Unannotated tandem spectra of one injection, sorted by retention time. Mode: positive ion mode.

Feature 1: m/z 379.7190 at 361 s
#mass/charge	intensity
60.039	9
60.074	6
62.923	29
64.921	11
65.032	7
67.047	19
69.063	26
70.058	17
71.041	11
71.079	37
73.022	17
73.058	8
77.030	18
79.046	15
81.062	19
83.077	12
85.093	12
87.036	19
88.067	7
89.051	100
91.046	13
93.061	7
95.076	14
97.092	8
107.074	9
109.090	10
133.074	16
184.055	6

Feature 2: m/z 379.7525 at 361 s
#mass/charge	intensity
60.080	8
62.928	29
64.927	15
67.054	21
69.069	25
70.065	18
71.048	12
71.085	36
73.028	21
73.064	7
77.038	22
79.053	14
81.069	20
83.084	12
85.101	18
87.043	26
88.075	9
89.059	100
91.054	19
93.069	12
95.085	18
97.100	9
101.059	7
105.068	8
107.084	7
109.100	8
123.080	7
133.085	17

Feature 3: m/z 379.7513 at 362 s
#mass/charge	intensity
60.044	10
60.080	10
62.928	29
64.927	9
65.038	9
67.053	20
69.069	27
70.064	15
71.049	13
71.085	37
73.028	21
73.064	11
77.038	19
79.054	16
81.069	20
83.085	11
85.100	14
87.044	17
88.075	12
89.059	100
91.054	19
93.068	10
95.085	20
97.101	8
105.068	11
107.084	10
109.100	13
133.086	18

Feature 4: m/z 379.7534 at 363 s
#mass/charge	intensity
60.044	8
60.080	7
62.928	29
64.927	15
65.038	6
67.053	24
69.069	23
70.065	22
71.048	12
71.085	39
73.028	16
73.064	15
77.038	18
79.053	13
81.070	21
83.085	15
85.101	15
87.044	16
88.075	8
89.059	100
91.053	17
93.070	12
95.085	17
97.101	9
107.084	12
109.100	10
121.099	6
133.085	18

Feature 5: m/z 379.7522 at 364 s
#mass/charge	intensity
60.044	6
62.928	28
64.927	13
65.038	9
67.053	18
69.069	21
70.064	19
71.049	12
71.085	38
73.028	15
73.064	19
77.038	21
79.053	10
81.069	16
83.085	14
85.101	16
87.043	15
88.076	9
89.059	100
91.054	14
93.069	13
95.084	14
105.069	9
107.085	8
109.064	6
109.101	9
121.099	6
133.085	19

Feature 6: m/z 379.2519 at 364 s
#mass/charge	intensity
60.044	9
60.081	8
62.928	29
64.926	16
65.038	7
67.054	23
69.069	20
70.065	17
71.049	15
71.085	38
73.028	11
73.064	14
77.038	19
79.054	15
81.070	22
83.085	15
85.101	18
87.043	20
88.075	10
89.059	100
91.054	17
93.068	11
95.085	18
105.069	7
107.084	10
109.101	10
123.081	8
133.086	17

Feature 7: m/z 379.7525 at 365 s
#mass/charge	intensity
60.044	14
60.081	10
62.928	40
64.927	18
67.054	32
69.069	26
70.065	19
71.049	19
71.085	45
73.028	17
73.064	14
77.038	23
79.054	20
81.069	24
83.085	15
85.100	18
87.043	18
88.075	12
89.059	100
91.054	20
93.070	16
95.085	20
97.100	10
105.070	9
107.084	11
109.100	17
133.085	23
283.262	11

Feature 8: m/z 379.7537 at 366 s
#mass/charge	intensity
60.044	12
60.081	10
62.928	42
64.926	18
67.054	32
69.070	19
70.065	24
71.049	19
71.085	37
73.028	15
73.064	9
77.038	25
79.054	17
81.069	18
83.085	14
85.101	15
87.043	18
88.075	11
89.059	100
91.054	17
93.069	15
95.084	25
97.100	9
107.084	12
109.100	11
123.079	9
133.086	16
283.262	12

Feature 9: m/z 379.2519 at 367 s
#mass/charge	intensity
60.044	20
62.929	37
64.926	15
67.054	27
69.069	34
70.065	20
71.048	17
71.085	39
73.028	24
77.038	28
79.053	14
81.069	23
83.085	21
85.064	9
85.101	15
87.043	19
89.059	100
91.053	19
93.069	13
95.085	21
97.101	11
107.085	9
109.100	15
121.100	10
123.080	9
133.085	20
184.073	8
283.261	14

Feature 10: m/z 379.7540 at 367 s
#mass/charge	intensity
60.044	22
62.928	34
64.926	12
65.038	11
67.054	24
69.069	26
70.064	22
71.049	20
71.085	28
73.028	18
73.064	8
77.038	20
79.054	18
80.051	7
81.069	23
83.085	15
85.100	16
87.043	20
88.076	9
89.059	100
91.053	22
93.069	14
95.085	21
97.100	9
109.100	9
133.085	21
184.073	8
283.262	8

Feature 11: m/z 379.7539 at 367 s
#mass/charge	intensity
60.044	32
62.929	32
64.927	14
65.038	9
67.054	27
69.069	29
70.065	21
71.049	14
71.085	43
73.028	17
77.038	23
79.054	14
81.069	26
83.085	20
85.101	12
87.043	19
88.075	10
89.059	100
91.053	14
93.069	10
95.085	18
97.100	10
107.085	9
109.100	13
121.100	8
133.085	23
184.073	8
283.263	12

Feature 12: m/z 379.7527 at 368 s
#mass/charge	intensity
60.044	59
62.928	41
64.926	16
65.038	9
67.054	24
69.069	29
70.064	20
71.049	20
71.085	34
73.027	23
77.038	26
79.054	17
81.069	25
83.085	21
85.101	16
87.044	22
88.075	11
89.059	100
91.054	15
93.069	11
95.085	23
97.100	12
105.069	10
109.101	16
121.099	9
123.080	10
133.085	20
283.262	10

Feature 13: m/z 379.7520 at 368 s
#mass/charge	intensity
60.044	82
60.080	12
62.928	40
64.927	16
65.038	10
67.053	31
69.069	23
70.065	24
71.048	21
71.085	41
73.028	15
73.064	9
77.038	25
79.054	22
81.069	25
83.085	15
85.101	18
87.044	22
88.075	11
89.059	100
91.054	20
93.069	18
95.085	24
109.101	14
119.084	9
123.079	10
133.085	26
283.261	11

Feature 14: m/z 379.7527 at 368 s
#mass/charge	intensity
60.044	100
60.081	8
62.929	28
64.926	17
65.038	11
67.054	23
69.069	26
70.065	23
71.049	10
71.085	22
73.028	20
77.038	30
79.053	13
81.070	18
83.084	13
85.101	14
87.043	25
88.075	10
89.059	89
91.054	16
93.069	13
95.085	19
97.100	10
107.084	8
109.101	10
133.086	18
184.072	9
283.261	11

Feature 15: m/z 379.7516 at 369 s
#mass/charge	intensity
60.044	100
60.080	7
62.929	30
64.927	11
67.053	25
69.069	17
70.064	17
71.049	17
71.085	29
73.028	16
77.038	29
79.054	11
81.069	19
83.049	6
83.085	12
85.100	7
87.043	18
88.075	8
89.059	91
91.053	13
93.069	8
95.085	16
97.065	7
101.059	6
107.084	8
109.100	11
133.085	17
197.080	6

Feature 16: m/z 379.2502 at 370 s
#mass/charge	intensity
60.044	100
60.080	7
62.929	30
64.926	16
65.038	7
67.054	21
69.069	21
70.065	14
71.048	16
71.085	31
73.028	12
73.064	8
77.038	39
79.053	11
81.069	24
83.085	15
85.101	14
87.043	16
89.059	98
91.054	18
93.069	9
95.084	17
97.101	7
105.069	8
107.085	11
109.100	18
123.080	7
133.085	25

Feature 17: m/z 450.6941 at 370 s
#mass/charge	intensity
60.044	70
62.928	27
64.927	13
65.038	6
67.054	23
69.069	19
70.064	15
71.049	14
71.085	25
73.028	18
77.038	32
79.054	11
81.069	27
83.084	14
85.101	11
87.043	17
88.075	9
89.059	100
91.053	15
93.069	11
95.085	13
97.064	6
105.070	7
107.085	7
109.100	7
121.101	6
133.085	25
283.264	6

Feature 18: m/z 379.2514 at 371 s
#mass/charge	intensity
60.044	37
62.928	26
64.927	12
67.054	19
69.069	16
70.065	14
71.049	12
71.085	25
73.027	12
77.038	20
79.053	10
81.069	12
83.085	11
85.101	18
87.043	17
89.059	100
91.053	16
93.070	11
95.085	17
97.100	7
101.058	7
105.069	8
107.085	8
109.101	8
123.081	7
133.085	28
184.072	7
283.263	7

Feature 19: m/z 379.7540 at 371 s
#mass/charge	intensity
60.044	26
62.928	18
64.927	9
67.054	17
69.069	17
70.065	16
71.049	12
71.085	21
73.028	11
73.064	6
77.038	18
79.054	10
81.069	14
83.085	11
85.101	12
87.043	15
88.075	8
89.059	100
90.976	6
91.054	13
93.069	11
95.085	14
105.068	7
107.084	6
109.100	7
123.079	6
133.085	26
197.080	7

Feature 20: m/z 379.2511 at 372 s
#mass/charge	intensity
60.044	22
62.928	19
64.927	8
65.038	6
67.053	16
69.069	15
70.065	14
71.048	11
71.085	23
73.028	10
73.064	6
77.038	16
79.054	10
80.050	6
81.069	13
83.085	9
85.100	10
87.043	13
88.075	6
89.059	100
91.054	12
93.068	8
95.085	16
109.100	8
121.100	7
123.080	6
133.085	24
197.080	9

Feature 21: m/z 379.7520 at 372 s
#mass/charge	intensity
60.044	18
60.080	5
62.928	16
64.926	9
65.038	6
67.054	18
69.069	16
70.065	9
71.049	11
71.085	21
73.028	11
77.038	13
79.054	9
81.069	15
83.085	7
85.100	10
87.044	15
88.075	6
89.059	100
90.063	6
91.053	10
93.069	8
95.084	12
97.100	5
105.069	5
107.085	6
109.100	6
133.085	25

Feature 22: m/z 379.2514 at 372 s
#mass/charge	intensity
60.044	13
62.928	15
64.927	8
67.054	18
69.069	13
70.064	10
71.049	13
71.085	22
73.028	9
73.064	7
77.038	14
79.053	8
81.069	11
83.085	10
85.100	9
87.043	15
88.075	5
89.059	100
91.054	12
93.069	7
95.085	10
97.101	5
105.068	4
107.085	6
109.100	6
121.100	6
133.085	23
197.081	5

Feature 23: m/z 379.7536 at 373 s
#mass/charge	intensity
60.044	12
62.928	19
64.927	8
67.054	15
69.070	13
70.066	12
71.049	12
71.085	19
73.028	10
77.038	14
79.054	7
81.069	14
83.085	8
85.100	10
87.044	15
88.075	6
89.059	100
91.054	12
93.069	5
95.084	13
97.065	5
105.069	5
107.085	5
109.100	7
119.084	5
133.085	26
197.079	5
283.262	5

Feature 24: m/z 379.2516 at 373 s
#mass/charge	intensity
60.044	9
62.928	16
64.926	8
67.054	11
69.069	12
70.065	6
71.049	9
71.085	18
73.028	10
77.038	11
79.054	9
81.069	11
83.085	8
85.101	10
87.043	16
88.075	5
89.059	100
90.063	6
91.053	10
93.069	6
95.085	11
101.059	4
105.068	5
109.101	6
123.081	4
133.085	23
197.080	4
283.263	4

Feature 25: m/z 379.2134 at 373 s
#mass/charge	intensity
60.038	8
62.922	18
64.920	6
67.047	14
69.062	8
70.058	11
71.041	9
71.078	14
73.021	6
73.057	4
77.030	8
79.046	7
81.061	10
83.077	7
85.092	5
87.035	11
88.067	5
89.050	100
90.054	4
91.044	7
93.060	5
95.075	9
105.059	5
107.074	5
109.089	5
133.071	24
197.060	4
283.235	3

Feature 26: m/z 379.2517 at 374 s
#mass/charge	intensity
60.044	7
62.928	14
64.926	6
65.038	4
67.053	12
69.069	11
70.064	10
71.049	6
71.085	14
73.028	8
77.038	9
79.053	6
81.069	9
83.085	7
85.100	7
87.044	12
88.075	7
89.059	100
90.062	4
91.055	8
95.085	9
97.101	5
105.068	4
107.085	4
109.100	5
121.100	3
133.085	18
197.080	4

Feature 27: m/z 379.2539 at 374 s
#mass/charge	intensity
60.044	6
62.928	11
64.926	5
67.054	9
69.069	7
70.064	8
71.049	7
71.085	12
73.029	7
77.038	6
79.054	4
81.069	8
83.084	5
85.100	6
87.043	10
88.075	3
89.059	100
90.063	3
91.053	6
93.069	5
95.085	7
105.070	4
107.084	3
109.100	4
121.100	3
123.079	4
133.085	20
197.080	3

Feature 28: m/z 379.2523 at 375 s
#mass/charge	intensity
60.044	5
62.928	12
64.927	4
67.054	9
69.069	10
70.065	7
71.048	6
71.085	11
73.028	5
73.064	4
77.038	8
79.053	5
81.069	7
83.085	5
85.100	5
87.044	11
88.076	4
89.059	100
90.062	4
91.054	6
93.069	5
95.084	8
109.100	5
119.084	4
123.080	4
133.085	20
197.081	4
283.263	3

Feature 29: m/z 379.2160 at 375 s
#mass/charge	intensity
60.039	6
62.922	11
64.921	6
65.032	3
67.047	11
69.063	10
70.058	7
71.042	7
71.078	12
73.021	6
73.057	4
77.031	9
79.046	5
81.061	7
83.076	4
85.093	6
87.035	10
88.067	4
89.051	100
90.054	3
91.045	6
93.061	4
95.076	7
105.060	4
107.075	3
109.090	5
133.073	19
283.237	3

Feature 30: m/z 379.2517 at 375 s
#mass/charge	intensity
60.044	4
62.928	11
64.927	5
65.038	3
67.054	8
69.069	8
70.065	7
71.049	5
71.085	11
73.028	6
73.064	3
77.038	7
79.054	4
81.070	8
83.085	5
85.101	5
87.043	9
88.075	3
89.059	100
90.063	3
91.054	5
93.069	5
95.085	6
97.064	3
101.059	3
107.085	3
109.100	4
133.085	17

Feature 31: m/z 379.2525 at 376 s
#mass/charge	intensity
60.044	5
62.929	11
64.926	4
67.053	8
69.069	7
70.065	6
71.049	4
71.085	11
73.028	3
73.064	3
77.038	6
79.054	5
81.069	7
83.085	4
85.101	4
87.043	10
88.075	3
89.059	100
90.063	4
91.054	5
93.069	4
95.085	9
105.068	3
107.085	3
109.100	3
121.101	3
133.085	19
283.262	3

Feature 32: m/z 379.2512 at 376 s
#mass/charge	intensity
60.044	5
62.928	11
64.926	5
65.038	3
67.054	8
69.069	8
70.065	5
71.048	6
71.085	11
73.028	5
73.064	4
77.038	6
79.054	6
81.070	7
83.086	5
85.101	5
87.043	11
88.075	3
89.059	100
90.062	4
91.054	6
93.069	4
95.085	6
97.065	3
105.069	4
109.100	5
123.080	3
133.085	16

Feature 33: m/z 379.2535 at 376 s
#mass/charge	intensity
60.044	6
62.929	10
64.927	4
65.038	3
67.053	8
69.069	9
70.064	6
71.049	7
71.085	12
73.028	6
73.064	3
77.038	6
79.053	5
81.069	7
83.085	4
85.100	5
87.043	8
88.076	4
89.059	100
90.063	3
91.055	6
93.069	4
95.085	6
105.069	3
107.085	3
109.100	4
123.080	3
133.085	16

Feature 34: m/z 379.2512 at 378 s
#mass/charge	intensity
60.044	4
60.080	2
62.928	10
64.926	4
65.038	2
67.054	8
69.069	9
70.065	5
71.049	5
71.085	11
73.028	5
73.064	4
77.038	6
79.054	4
81.069	6
83.085	5
85.100	5
87.044	8
88.075	2
89.059	100
90.062	3
91.054	5
93.069	3
95.085	7
107.084	2
109.100	2
133.085	15
184.072	3

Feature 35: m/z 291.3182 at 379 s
#mass/charge	intensity
60.044	4
62.929	10
64.927	5
67.054	8
69.069	8
70.065	6
71.049	4
71.085	12
73.028	5
73.064	4
77.038	7
79.053	4
81.069	8
83.085	4
85.101	5
87.044	7
88.075	3
89.059	100
90.062	3
91.054	5
93.069	4
95.084	6
105.069	3
107.084	3
109.100	4
133.085	14
184.072	3
283.263	3

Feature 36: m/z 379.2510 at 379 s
#mass/charge	intensity
60.044	5
62.929	10
64.927	5
67.054	10
69.069	8
70.065	6
71.048	5
71.085	15
73.028	5
73.064	4
77.038	10
79.054	5
81.069	7
83.085	6
85.100	6
87.044	9
88.076	3
89.059	100
91.054	9
93.068	4
95.085	8
105.069	6
107.085	4
109.100	4
121.099	4
133.086	16
135.043	4
161.096	3

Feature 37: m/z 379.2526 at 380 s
#mass/charge	intensity
60.044	5
62.928	13
64.926	4
65.038	4
67.054	12
69.070	12
70.065	8
71.048	6
71.085	16
73.028	6
73.064	4
77.038	8
79.054	7
81.069	10
83.085	6
85.101	6
87.044	10
88.075	4
89.059	100
90.063	5
91.054	9
93.069	6
95.085	8
105.069	4
109.100	5
119.083	4
133.085	13
283.262	4

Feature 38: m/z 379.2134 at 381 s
#mass/charge	intensity
60.039	5
60.074	4
62.922	15
64.920	6
67.047	10
69.062	12
70.058	8
71.042	7
71.078	17
73.021	7
77.030	9
79.045	4
81.061	10
83.077	7
85.092	7
87.035	13
89.050	100
90.054	5
91.045	9
93.060	7
95.076	8
97.055	3
105.058	4
107.074	5
109.089	5
121.087	4
133.072	13
184.054	4

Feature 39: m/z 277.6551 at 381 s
#mass/charge	intensity
60.045	5
60.081	4
62.929	16
64.926	6
67.054	11
69.070	12
70.065	10
71.049	7
71.085	20
73.028	8
73.064	4
77.038	11
79.053	7
81.069	11
83.085	7
85.100	6
87.044	10
89.059	100
91.054	10
93.069	7
95.085	9
97.064	5
105.069	6
107.085	5
109.100	8
133.085	15
135.044	4
184.072	4

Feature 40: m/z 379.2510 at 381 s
#mass/charge	intensity
60.044	5
62.929	15
64.927	6
67.054	11
69.069	10
70.065	8
71.048	6
71.085	16
73.028	9
73.065	4
77.038	10
79.054	10
81.069	12
83.085	8
85.100	7
87.043	12
88.075	5
89.059	100
90.063	5
91.054	9
93.069	5
95.085	10
97.101	5
107.084	5
109.100	8
121.101	5
123.080	4
133.085	15

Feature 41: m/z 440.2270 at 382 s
#mass/charge	intensity
60.038	8
62.922	17
64.920	7
65.031	6
67.047	15
69.062	15
70.058	8
71.041	8
71.078	22
73.021	9
73.057	5
77.031	11
79.046	8
81.061	12
83.076	6
85.092	9
87.035	12
88.067	6
89.050	100
90.054	5
91.045	9
93.060	7
95.075	13
97.090	5
105.058	6
107.074	5
109.089	11
133.073	14

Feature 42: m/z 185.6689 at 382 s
#mass/charge	intensity
60.044	7
62.928	17
64.926	7
67.054	16
69.069	13
70.065	10
71.048	10
71.085	22
73.028	9
77.038	12
79.054	10
81.069	12
83.085	7
85.100	11
87.043	12
88.075	7
89.059	100
91.054	11
93.069	8
95.085	13
97.065	7
105.069	5
109.101	7
119.084	5
121.099	5
123.079	6
133.086	15
184.073	5

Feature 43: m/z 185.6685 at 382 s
#mass/charge	intensity
60.044	6
62.929	16
64.927	8
65.038	5
67.054	15
69.069	14
70.065	9
71.048	7
71.085	23
73.028	11
73.065	5
77.038	11
79.054	9
81.069	16
83.085	9
85.100	11
87.044	14
88.075	7
89.059	100
91.053	10
93.069	11
95.084	15
97.101	8
105.069	6
107.084	7
109.101	9
123.079	5
133.085	16

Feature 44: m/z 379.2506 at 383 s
#mass/charge	intensity
60.044	7
62.929	21
64.926	9
67.054	19
69.070	19
70.065	12
71.049	13
71.085	25
73.028	14
77.038	15
79.054	10
81.069	15
83.084	12
85.101	11
87.044	17
89.059	100
91.054	13
93.069	8
95.085	15
97.064	6
97.101	7
105.069	6
107.084	7
109.101	12
121.100	8
123.079	7
133.086	18
283.262	7

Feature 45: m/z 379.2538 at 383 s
#mass/charge	intensity
60.044	7
60.081	7
62.929	24
64.927	13
65.038	8
67.053	21
69.069	18
70.065	12
71.049	14
71.085	30
73.028	14
77.038	18
79.054	10
81.069	19
83.085	12
85.100	13
87.043	14
89.059	100
91.054	18
93.069	10
95.085	17
99.042	6
105.068	9
107.084	10
109.100	15
121.100	9
123.080	9
133.085	18

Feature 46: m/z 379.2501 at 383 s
#mass/charge	intensity
60.045	8
62.929	23
64.926	8
67.054	18
69.069	18
70.064	13
71.048	13
71.085	25
73.028	16
77.038	14
79.053	12
81.069	16
83.085	10
85.100	10
87.043	15
89.059	100
91.053	20
93.069	8
95.085	16
97.101	6
105.070	6
107.084	6
109.100	10
119.084	6
123.079	6
123.116	6
133.085	18
283.262	7

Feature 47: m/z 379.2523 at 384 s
#mass/charge	intensity
60.044	9
62.928	23
64.926	10
67.054	20
69.069	19
70.065	15
71.049	12
71.085	23
73.028	12
77.038	17
79.053	8
81.069	17
83.085	11
85.101	11
87.044	15
88.075	10
89.059	100
91.054	29
93.069	11
95.084	19
97.100	8
105.068	8
107.083	7
109.100	11
121.100	10
123.080	7
133.086	20
283.262	7

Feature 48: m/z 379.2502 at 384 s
#mass/charge	intensity
60.044	10
62.929	22
64.926	10
65.038	6
67.053	19
69.069	20
70.065	12
71.048	13
71.085	22
73.028	15
73.064	6
77.038	15
79.053	9
81.069	14
83.085	10
85.100	10
87.043	13
88.075	6
89.059	100
91.053	28
93.069	10
95.085	14
97.065	5
97.100	6
109.100	9
121.099	7
133.086	15
283.262	7

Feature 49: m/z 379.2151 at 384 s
#mass/charge	intensity
60.040	8
62.922	24
64.920	9
65.031	8
67.047	15
69.063	16
70.058	15
71.041	16
71.078	24
73.021	14
73.057	9
77.031	15
79.046	12
81.061	15
83.077	11
85.093	14
87.035	17
89.050	100
91.045	35
93.059	13
95.076	16
101.049	7
105.058	8
107.074	8
109.089	10
123.068	8
133.072	21
283.233	10

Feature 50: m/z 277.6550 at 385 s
#mass/charge	intensity
60.044	8
62.929	24
64.927	12
67.054	22
69.069	28
70.065	20
71.049	14
71.085	35
73.028	15
73.064	8
77.038	16
79.054	16
81.069	22
83.085	20
85.101	12
87.043	20
88.075	11
89.059	100
91.054	37
93.069	10
95.085	18
97.064	8
97.100	8
107.085	7
109.100	10
121.100	7
123.080	8
133.086	17

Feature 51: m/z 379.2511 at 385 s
#mass/charge	intensity
60.044	9
60.081	8
62.928	24
64.926	10
65.038	7
67.054	21
69.070	22
70.065	15
71.048	14
71.085	28
73.028	13
77.038	13
79.053	13
81.069	22
83.084	14
85.101	15
87.043	19
88.075	8
89.059	100
91.054	32
93.069	9
95.084	17
107.085	9
109.100	14
119.084	8
133.085	19
184.073	7
283.263	9

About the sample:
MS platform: 6540 Q-TOF LC/MS
Preparation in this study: Purified toxin standards analysed by reverse-phase LC-MS/MS on an Agilent 6540 Q-TOF.
This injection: run type: standard; material: azaspiracid AZA-33
Title: MetaboLights MTBLS599 - GNPS Marine toxins spectral database for dereplication purpose
